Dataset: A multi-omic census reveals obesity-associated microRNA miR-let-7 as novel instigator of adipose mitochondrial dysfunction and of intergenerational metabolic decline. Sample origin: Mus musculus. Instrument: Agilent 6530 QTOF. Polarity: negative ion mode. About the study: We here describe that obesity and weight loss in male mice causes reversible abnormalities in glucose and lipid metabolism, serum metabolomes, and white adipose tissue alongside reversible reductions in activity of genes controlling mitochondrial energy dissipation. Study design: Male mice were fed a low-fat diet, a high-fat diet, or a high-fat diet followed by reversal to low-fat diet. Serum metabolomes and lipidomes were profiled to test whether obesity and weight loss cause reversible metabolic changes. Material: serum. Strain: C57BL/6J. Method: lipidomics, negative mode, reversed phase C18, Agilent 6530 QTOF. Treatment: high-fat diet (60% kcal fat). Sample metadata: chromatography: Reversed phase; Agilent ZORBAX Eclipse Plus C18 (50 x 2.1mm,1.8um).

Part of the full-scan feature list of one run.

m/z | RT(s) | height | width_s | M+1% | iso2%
773.000 | 666 | 1.6e3 | 57 | - | -
212.103 | 666 | 1.3e3 | 3 | - | -
306.223 | 666 | 1.2e3 | 16 | - | -
137.035 | 666 | 1.2e3 | 14 | - | -
421.160 | 667 | 2.6e3 | 46 | - | -
417.039 | 667 | 2.2e3 | 93 | - | -
1053.895 | 667 | 1.2e3 | 7 | - | -
485.009 | 667 | 3.0e3 | 114 | - | -
225.027 | 667 | 2.0e3 | 10 | - | -
221.003 | 667 | 1.5e3 | 10 | - | -
225.999 | 667 | 1.3e3 | 8 | - | -
526.991 | 668 | 3.2e3 | 85 | - | -
341.114 | 668 | 2.1e3 | 54 | - | -
373.204 | 668 | 1.4e3 | 10 | - | -
381.236 | 668 | 1.2e3 | 3 | - | -
363.252 | 668 | 1.8e3 | 19 | - | -
529.015 | 668 | 1.3e3 | 3 | - | -
270.093 | 668 | 1.2e3 | 20 | - | -
102.938 | 668 | 1.1e3 | 10 | - | -
376.104 | 669 | 3.1e3 | 23 | - | -
282.255 | 669 | 2.7e3 | 39 | - | -
217.125 | 669 | 2.5e3 | 11 | - | -
469.206 | 669 | 1.7e3 | 6 | - | -
487.305 | 669 | 1.3e3 | 7 | - | -
419.237 | 669 | 1.3e3 | 15 | - | -
179.061 | 669 | 1.9e3 | 11 | - | -
983.009 | 669 | 1.7e3 | 2 | - | -
441.257 | 669 | 1.6e3 | 21 | - | -
381.228 | 669 | 1.5e3 | 3 | - | -
359.189 | 669 | 1.2e3 | 29 | - | -
936.991 | 669 | 1.1e3 | 13 | - | -
321.004 | 670 | 3.1e3 | 46 | - | -
225.031 | 670 | 1.8e3 | 3 | - | -
403.123 | 670 | 1.6e3 | 19 | - | -
378.102 | 670 | 1.4e3 | 17 | - | -
171.100 | 670 | 1.3e3 | 30 | - | -
745.016 | 670 | 1.3e3 | 6 | - | -
383.017 | 670 | 1.3e3 | 9 | - | -
553.028 | 670 | 1.2e3 | 4 | - | -
321.217 | 670 | 1.1e3 | 11 | - | -
